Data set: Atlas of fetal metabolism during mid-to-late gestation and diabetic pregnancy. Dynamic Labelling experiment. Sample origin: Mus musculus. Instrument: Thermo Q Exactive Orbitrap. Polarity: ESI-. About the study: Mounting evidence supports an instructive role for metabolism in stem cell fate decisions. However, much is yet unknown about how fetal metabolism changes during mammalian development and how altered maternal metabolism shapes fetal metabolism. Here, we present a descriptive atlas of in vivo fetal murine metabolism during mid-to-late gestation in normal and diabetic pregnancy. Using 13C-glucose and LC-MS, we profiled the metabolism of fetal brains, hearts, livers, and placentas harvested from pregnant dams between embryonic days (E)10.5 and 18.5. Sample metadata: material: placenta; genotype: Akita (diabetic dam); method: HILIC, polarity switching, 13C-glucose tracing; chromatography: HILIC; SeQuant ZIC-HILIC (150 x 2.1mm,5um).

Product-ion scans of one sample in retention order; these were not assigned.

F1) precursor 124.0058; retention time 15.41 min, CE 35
strong (>30%): 79.9558 124.0060
medium (5-30%): 81.0443 82.0284 82.0395
weak (<5%): 61.9689 64.9559

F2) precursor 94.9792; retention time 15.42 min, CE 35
strong (>30%): 76.9685 94.9791

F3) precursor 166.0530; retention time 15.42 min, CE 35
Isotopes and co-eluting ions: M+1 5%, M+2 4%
strong (>30%): 79.9558 166.0528
weak (<5%): 80.9636

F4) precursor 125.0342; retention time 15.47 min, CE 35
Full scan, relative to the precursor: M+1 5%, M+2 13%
strong (>30%): 125.0341
medium (5-30%): 65.9971 67.0285 74.0065

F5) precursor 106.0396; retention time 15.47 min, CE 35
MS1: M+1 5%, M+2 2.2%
strong (>30%): 106.0395
medium (5-30%): 64.0178 65.0130
weak (<5%): 79.0287

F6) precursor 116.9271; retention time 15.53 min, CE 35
strong (>30%): 116.9269
medium (5-30%): 73.0279 99.9242
weak (<5%): 60.9916 90.0082 94.9913

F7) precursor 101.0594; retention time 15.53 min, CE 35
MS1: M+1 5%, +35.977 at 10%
strong (>30%): 51.4607 53.4867 57.0330 58.5537 67.1196

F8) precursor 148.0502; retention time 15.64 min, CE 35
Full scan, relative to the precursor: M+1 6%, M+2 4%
strong (>30%): 65.0128 65.9967 67.0287 106.0395 108.0554 109.0391 121.0283 121.0507 122.0345 123.0180
medium (5-30%): 60.0647 107.0591

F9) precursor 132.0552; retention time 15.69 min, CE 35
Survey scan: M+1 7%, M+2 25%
strong (>30%): 91.0287 106.0395 115.9192
medium (5-30%): 65.0129 65.9970 67.0286 68.9943 71.0123 71.8759 80.9635 82.0396 92.0243 105.0444 107.0234 107.0349 112.9842 115.0021

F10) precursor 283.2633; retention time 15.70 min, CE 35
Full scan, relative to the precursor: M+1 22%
strong (>30%): 283.2629
weak (<5%): 51.7317

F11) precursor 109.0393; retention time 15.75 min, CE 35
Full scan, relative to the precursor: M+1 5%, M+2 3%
strong (>30%): 68.0128
medium (5-30%): 57.9361 67.0286 83.0234 83.0491 90.0024

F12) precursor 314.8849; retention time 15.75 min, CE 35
strong (>30%): 296.8740 314.8844
medium (5-30%): 274.8924

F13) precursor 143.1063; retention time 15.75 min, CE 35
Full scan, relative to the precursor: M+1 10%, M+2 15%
strong (>30%): 143.1061
medium (5-30%): 99.0434
weak (<5%): 59.0123 99.0800 99.9244 101.0704 112.8658 116.0235 124.9057

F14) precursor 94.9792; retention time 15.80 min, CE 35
strong (>30%): 76.9685 94.9792

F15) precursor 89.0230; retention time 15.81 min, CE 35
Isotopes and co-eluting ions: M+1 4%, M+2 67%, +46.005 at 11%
strong (>30%): 89.0229
weak (<5%): 71.0124 82.2662 83.1518

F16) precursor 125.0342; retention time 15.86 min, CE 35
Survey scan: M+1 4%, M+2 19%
strong (>30%): 67.0286 125.0342
medium (5-30%): 65.9970 73.8794 79.9558 95.0231 97.0390 97.0711 98.0230 106.9788 113.0398

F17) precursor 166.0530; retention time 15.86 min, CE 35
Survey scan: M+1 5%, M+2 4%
strong (>30%): 79.9558 166.0529
weak (<5%): 68.9943 80.9637

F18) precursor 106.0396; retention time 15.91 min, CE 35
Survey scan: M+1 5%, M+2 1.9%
strong (>30%): 106.0395
medium (5-30%): 64.0178 65.0130
weak (<5%): 79.0286

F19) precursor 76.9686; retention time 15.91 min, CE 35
strong (>30%): 76.9685
weak (<5%): 58.9705 59.9658

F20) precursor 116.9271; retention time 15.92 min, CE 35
strong (>30%): 116.9270
medium (5-30%): 73.0281 99.9242
weak (<5%): 60.9915 90.0082 94.9918 99.0070

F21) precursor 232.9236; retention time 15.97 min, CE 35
strong (>30%): 214.9105 232.9227

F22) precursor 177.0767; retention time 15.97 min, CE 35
strong (>30%): 56.8994 65.9970 70.0355 73.0571 76.8730 90.9923 153.9761

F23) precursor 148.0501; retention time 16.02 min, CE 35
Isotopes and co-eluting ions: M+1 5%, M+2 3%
strong (>30%): 65.0128 65.9968 67.0285 78.9295 82.0395 106.0393 107.0492 108.0557 109.0384 122.0344 135.0993

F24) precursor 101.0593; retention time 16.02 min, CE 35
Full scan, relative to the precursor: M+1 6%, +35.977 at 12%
strong (>30%): 71.1065 72.4986 85.3973

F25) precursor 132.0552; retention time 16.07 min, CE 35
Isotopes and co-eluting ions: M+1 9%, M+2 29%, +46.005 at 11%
strong (>30%): 65.0132 115.9192
medium (5-30%): 64.0176 65.9972 71.0124 80.9635 91.0287 92.0241 106.0400 107.0234 115.0022 116.9196
weak (<5%): 73.1009

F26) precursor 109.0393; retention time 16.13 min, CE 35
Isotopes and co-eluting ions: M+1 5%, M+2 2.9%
strong (>30%): 68.0127 83.0121
medium (5-30%): 59.8925 62.0845 67.0174 69.0331 80.9900

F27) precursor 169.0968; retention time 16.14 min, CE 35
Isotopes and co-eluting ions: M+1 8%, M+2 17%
strong (>30%): 169.0969
medium (5-30%): 71.0123 82.0285 125.0957
weak (<5%): 51.8970 82.0632 135.8509 140.0701

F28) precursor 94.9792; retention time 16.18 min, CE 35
strong (>30%): 76.9685 94.9791

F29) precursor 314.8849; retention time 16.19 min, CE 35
strong (>30%): 296.8740 314.8846
medium (5-30%): 274.8933

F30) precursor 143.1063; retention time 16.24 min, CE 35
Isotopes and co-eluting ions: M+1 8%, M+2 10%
strong (>30%): 143.1062
medium (5-30%): 99.0434
weak (<5%): 70.0509 70.0744 83.0489 97.0649 99.0799 116.0237 125.0602 128.8394

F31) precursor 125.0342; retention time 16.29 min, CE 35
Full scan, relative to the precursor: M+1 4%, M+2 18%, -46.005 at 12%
strong (>30%): 125.0341
medium (5-30%): 65.9969 67.0287 69.0331 79.9560 82.0282 98.0232

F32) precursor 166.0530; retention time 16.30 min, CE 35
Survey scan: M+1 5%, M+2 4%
strong (>30%): 79.9558 166.0528
weak (<5%): 68.9942 80.9637

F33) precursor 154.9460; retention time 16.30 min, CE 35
strong (>30%): 154.9459
weak (<5%): 76.9683 136.9477

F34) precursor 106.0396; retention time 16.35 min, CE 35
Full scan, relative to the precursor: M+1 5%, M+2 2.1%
strong (>30%): 106.0395
medium (5-30%): 64.0178 65.0130
weak (<5%): 65.9970 79.0287

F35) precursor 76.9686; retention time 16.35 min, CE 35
strong (>30%): 76.9685
weak (<5%): 58.9705 59.9659 59.9838

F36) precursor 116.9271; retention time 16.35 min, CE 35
strong (>30%): 116.9270
medium (5-30%): 73.0280 99.9243
weak (<5%): 60.9916 90.0082 94.9915

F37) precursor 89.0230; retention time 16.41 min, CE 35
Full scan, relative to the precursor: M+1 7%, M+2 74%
strong (>30%): 89.0228
weak (<5%): 51.2122 51.7462 53.1929 53.6758 57.3067 58.3068 60.2449 80.3691

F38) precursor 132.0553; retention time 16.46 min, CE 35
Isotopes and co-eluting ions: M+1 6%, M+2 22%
strong (>30%): 115.9192
medium (5-30%): 65.0130 65.9969 68.9941 71.0124 80.9639 81.0445 82.0397 91.0286 92.0127 92.0242 92.0318 106.0394 107.0235 115.0019 116.9197
weak (<5%): 65.0075

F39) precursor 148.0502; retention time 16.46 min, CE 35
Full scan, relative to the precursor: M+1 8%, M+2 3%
strong (>30%): 65.9970 67.0286 106.0396 121.0281
medium (5-30%): 71.0110 81.0443 107.0600 108.0553

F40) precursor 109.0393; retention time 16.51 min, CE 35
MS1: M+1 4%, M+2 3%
strong (>30%): 68.0127
medium (5-30%): 51.8875 56.8724 65.4746 67.0287 106.1148

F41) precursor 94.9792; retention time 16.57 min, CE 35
strong (>30%): 76.9685 94.9792

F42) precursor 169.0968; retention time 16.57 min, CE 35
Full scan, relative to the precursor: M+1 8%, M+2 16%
strong (>30%): 169.0969
medium (5-30%): 125.0959
weak (<5%): 71.0123 142.0414 154.9295

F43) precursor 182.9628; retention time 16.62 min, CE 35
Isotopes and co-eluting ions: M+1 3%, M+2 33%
strong (>30%): 112.9593
medium (5-30%): 55.9168 111.8734 112.9837 119.1410 133.9772 156.0545

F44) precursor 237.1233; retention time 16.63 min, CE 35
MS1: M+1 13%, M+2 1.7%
strong (>30%): 237.1234
medium (5-30%): 193.1330
weak (<5%): 88.0543 123.0964 147.9166 197.1381

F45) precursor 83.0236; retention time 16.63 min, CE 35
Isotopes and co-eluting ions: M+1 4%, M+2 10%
strong (>30%): 83.0235
weak (<5%): 65.0129 65.9969

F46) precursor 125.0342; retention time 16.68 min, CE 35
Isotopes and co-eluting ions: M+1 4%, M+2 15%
strong (>30%): 67.0286 125.0342
medium (5-30%): 65.9971 79.9560 81.0440 83.0238 94.9787 98.0231

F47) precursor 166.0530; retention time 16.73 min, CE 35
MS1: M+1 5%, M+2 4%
strong (>30%): 79.9558 166.0528
weak (<5%): 68.9942 80.9636

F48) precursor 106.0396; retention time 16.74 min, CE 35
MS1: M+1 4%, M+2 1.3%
strong (>30%): 106.0395
medium (5-30%): 64.0179 65.0130
weak (<5%): 65.9970 79.0285

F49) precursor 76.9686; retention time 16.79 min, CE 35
strong (>30%): 76.9685
weak (<5%): 58.9705 59.9659 59.9838

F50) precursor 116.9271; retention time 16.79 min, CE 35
strong (>30%): 116.9269
medium (5-30%): 73.0280 99.9242
weak (<5%): 60.9915 90.0083 94.9914 99.0071 100.9246

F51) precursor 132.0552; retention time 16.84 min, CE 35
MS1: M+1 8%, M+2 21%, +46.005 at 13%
strong (>30%): 65.0130 91.0286 106.0394 115.9191
medium (5-30%): 64.8889 65.9970 68.9942 71.0123 80.9638 81.0442 92.0128 92.0240 92.0318 105.0447 107.0236 115.0020

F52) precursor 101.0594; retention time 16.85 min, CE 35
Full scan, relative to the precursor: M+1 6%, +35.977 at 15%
strong (>30%): 101.0593
medium (5-30%): 60.9917
weak (<5%): 56.9943

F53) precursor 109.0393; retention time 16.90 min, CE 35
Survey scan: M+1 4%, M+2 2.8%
strong (>30%): 68.0127
medium (5-30%): 67.0175 67.0286 83.0119 83.0487 93.0445

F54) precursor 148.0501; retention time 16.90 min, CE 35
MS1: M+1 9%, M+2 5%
strong (>30%): 65.0130 65.9971 67.0285 81.0450 106.0396 108.0551 121.0282 122.0343 146.1786
medium (5-30%): 50.9407 79.9559 98.0968 122.0240

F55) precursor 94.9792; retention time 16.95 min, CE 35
strong (>30%): 76.9685 94.9792

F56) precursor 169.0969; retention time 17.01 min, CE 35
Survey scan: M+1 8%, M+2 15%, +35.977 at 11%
strong (>30%): 169.0968
medium (5-30%): 125.0954
weak (<5%): 71.0122

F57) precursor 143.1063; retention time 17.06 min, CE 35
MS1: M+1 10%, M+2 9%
strong (>30%): 143.1062
medium (5-30%): 99.0434 116.0242
weak (<5%): 73.0274 78.9988 99.0804 101.0706 120.0377 125.0594

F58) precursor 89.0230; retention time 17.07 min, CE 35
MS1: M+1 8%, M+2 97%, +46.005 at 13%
strong (>30%): 89.0228
weak (<5%): 75.9218 87.0073

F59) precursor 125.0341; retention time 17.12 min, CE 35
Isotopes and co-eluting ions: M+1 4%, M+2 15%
strong (>30%): 65.9970 125.0340
medium (5-30%): 58.0285 65.9504 67.0286 68.0126 94.9793 97.0394 102.1215

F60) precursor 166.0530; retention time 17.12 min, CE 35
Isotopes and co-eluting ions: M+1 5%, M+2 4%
strong (>30%): 79.9558 166.0529
weak (<5%): 68.9942 80.9637

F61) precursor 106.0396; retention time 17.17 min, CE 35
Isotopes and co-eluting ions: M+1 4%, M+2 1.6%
strong (>30%): 106.0395
medium (5-30%): 64.0177 65.0130
weak (<5%): 65.9970 79.0286

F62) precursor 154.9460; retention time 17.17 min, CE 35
strong (>30%): 154.9459
weak (<5%): 76.9686 136.9353 136.9476

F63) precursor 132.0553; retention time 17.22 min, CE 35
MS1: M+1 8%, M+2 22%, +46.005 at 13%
strong (>30%): 65.0129 91.0285 106.0398 115.0020 115.9190
medium (5-30%): 54.9916 63.8960 64.0176 65.9970 67.0286 68.0239 68.9939 71.0123 80.9637 82.0397 92.0126 92.0239 92.0321 106.0469 107.0235 112.9837
